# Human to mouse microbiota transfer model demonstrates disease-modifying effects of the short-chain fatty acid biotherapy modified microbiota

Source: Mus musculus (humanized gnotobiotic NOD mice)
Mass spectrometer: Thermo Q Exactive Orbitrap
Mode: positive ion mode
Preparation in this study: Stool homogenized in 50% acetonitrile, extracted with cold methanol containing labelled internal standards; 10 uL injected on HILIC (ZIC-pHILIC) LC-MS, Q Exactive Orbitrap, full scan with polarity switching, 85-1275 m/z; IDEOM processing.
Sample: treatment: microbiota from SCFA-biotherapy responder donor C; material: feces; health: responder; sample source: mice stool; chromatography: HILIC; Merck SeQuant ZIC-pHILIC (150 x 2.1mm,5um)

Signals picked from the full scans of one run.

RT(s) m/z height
1241 341.219 3.0e6
1241 345.165 9.9e5
1242 367.234 4.8e6
1242 316.186 2.3e6
1242 229.119 1.2e6
1243 293.160 1.4e6
1244 310.176 1.8e6
1244 281.150 1.5e6
1245 132.121 2.5e6
1247 401.251 4.6e6
1247 250.156 2.4e6
1248 411.236 4.8e6
1248 258.155 3.9e6
1248 116.107 2.9e6
1248 416.204 2.4e6
1248 332.169 1.7e6
1248 176.148 1.3e6
1248 361.176 1.2e6
1250 130.087 1.9e6
1251 413.252 2.4e6
1251 370.197 1.7e6
1251 322.176 1.4e6
1252 292.166 5.1e6
1252 265.176 2.2e6
1252 120.102 1.2e6
1253 200.140 3.1e6
1253 287.669 2.3e6
1253 272.197 2.2e6
1254 401.241 4.8e6
1254 147.113 2.3e6
1254 255.656 1.1e6
1254 283.166 2.5e6
1254 316.162 2.1e6
1254 301.188 2.1e6
1254 431.262 1.6e6
1254 336.173 1.0e6
1255 355.234 2.6e6
1255 318.175 1.4e6
1255 206.158 1.1e6
1255 293.172 9.8e5
1256 347.181 2.8e6
1256 270.144 2.4e6
1256 156.150 1.2e6
1256 150.113 1.1e6
1257 298.189 3.7e6
1257 352.187 3.1e6
1257 382.198 3.1e6
1257 402.222 1.2e6
1257 399.176 1.0e6
1259 266.149 4.6e6
1260 274.213 4.5e6
1260 362.204 2.2e6
1260 327.204 1.7e6
1260 228.170 9.9e5
1261 343.186 3.2e6
1261 324.192 2.0e6
1261 303.168 1.3e6
1262 301.140 3.5e6
1262 123.092 3.0e6
1262 429.246 3.0e6
1262 224.129 2.0e6
1262 138.112 1.8e6
1262 373.197 1.5e6
1262 216.135 1.0e6
1262 353.186 1.0e6
1262 203.103 1.0e6
1263 401.212 4.7e6
1263 224.140 2.0e6
1263 134.118 1.9e6
1264 341.171 1.4e6
1265 297.145 1.5e6
1267 398.192 1.8e6
1267 371.181 1.3e6
1268 166.108 4.6e6
1268 125.038 1.2e6
1268 286.662 1.1e6
1268 325.189 1.1e6
1269 278.150 5.2e6
1269 209.129 4.4e6
1269 309.166 2.6e6
1269 244.138 2.1e6
1269 262.156 2.1e6
1269 265.112 1.1e6
1270 345.185 2.1e6
1270 383.194 1.3e6
1270 244.166 1.3e6
1270 340.188 2.9e6
1270 386.192 1.6e6
1270 89.071 9.4e5
1271 374.193 2.5e6
1271 92.071 1.4e6
1272 97.991 5.0e6
1272 269.150 4.5e6
1272 266.161 4.2e6
1272 317.097 2.0e6
1272 338.171 1.3e6
1272 324.156 1.1e6
1272 274.140 1.1e6
1272 239.120 1.0e6
1273 368.181 1.9e6
1275 202.144 1.1e6
1276 141.051 1.2e6
1277 163.108 2.2e6
1277 347.195 2.2e6
1278 275.151 1.4e6
1278 404.203 1.3e6
1278 296.161 1.2e6
1278 230.150 1.2e6
1279 417.186 1.8e6
1280 329.171 5.0e6
1280 359.181 2.3e6
1280 330.167 1.4e6
1280 188.140 1.1e6
1280 442.199 1.0e6
1281 279.155 1.5e6
1281 416.155 1.4e6
1282 214.155 1.3e6
1284 437.225 1.0e6
1285 260.197 3.6e6
1285 327.203 2.9e6
1286 97.991 4.7e6
1286 116.071 2.9e6
1286 331.149 1.3e6
1287 259.141 1.9e6
1287 133.097 4.7e6
1289 377.119 1.0e6
1289 228.146 9.5e5
1290 236.176 2.9e6
1290 229.166 2.8e6
1290 195.113 2.6e6
1290 285.145 2.5e6
1290 389.192 1.8e6
1291 132.102 1.6e6
1292 237.124 1.4e6
1292 318.177 1.3e6
1292 454.204 1.1e6
1292 290.155 1.0e6
1293 141.114 1.7e6
1293 165.103 1.4e6
1293 406.133 1.1e6
1294 301.140 5.2e6
1294 97.991 5.0e6
1294 360.165 3.3e6
1294 238.136 1.7e6
1294 226.128 1.1e6
1295 146.166 4.5e6
1295 139.018 3.8e6
1295 182.103 3.8e6
1295 197.129 2.7e6
1296 407.129 4.7e6
1296 329.152 2.1e6
1296 399.189 1.4e6
1296 311.141 1.1e6
1297 164.129 3.9e6
1297 343.198 2.9e6
1297 186.124 2.2e6
1297 273.156 1.2e6
1297 259.177 9.3e5
1298 303.119 9.4e5
1300 192.616 1.0e6
1301 252.135 2.8e6
1301 423.198 1.1e6
1301 158.166 1.0e6
1302 167.118 3.2e6
1302 276.156 2.7e6
1302 354.182 2.4e6
1302 363.176 2.3e6
1302 274.140 2.1e6
1302 375.176 1.3e6
1303 181.134 4.3e6
1303 211.145 1.6e6
1303 254.150 1.3e6
1303 144.102 1.1e6
1307 180.087 4.6e6
1308 162.077 2.6e6
1309 259.129 3.4e6
1310 216.135 1.7e6
1312 117.102 1.4e6
1313 234.134 2.5e6
1313 135.092 1.3e6
1317 349.161 3.2e6
1319 289.139 3.9e6
1320 97.991 4.4e6
1320 219.134 2.4e6
1320 189.135 2.3e6
1323 423.124 1.1e6
1327 439.193 1.5e6
1328 275.172 2.2e6
1328 337.172 1.6e6
1330 147.092 9.6e5
1333 191.103 2.1e6
1333 129.103 1.9e6
1334 169.095 3.0e6
1334 155.127 2.2e6
1334 304.151 1.2e6
1334 226.087 1.0e6
1335 97.991 4.4e6
1335 358.201 2.1e6
1337 319.164 1.8e6
1342 241.119 1.1e6
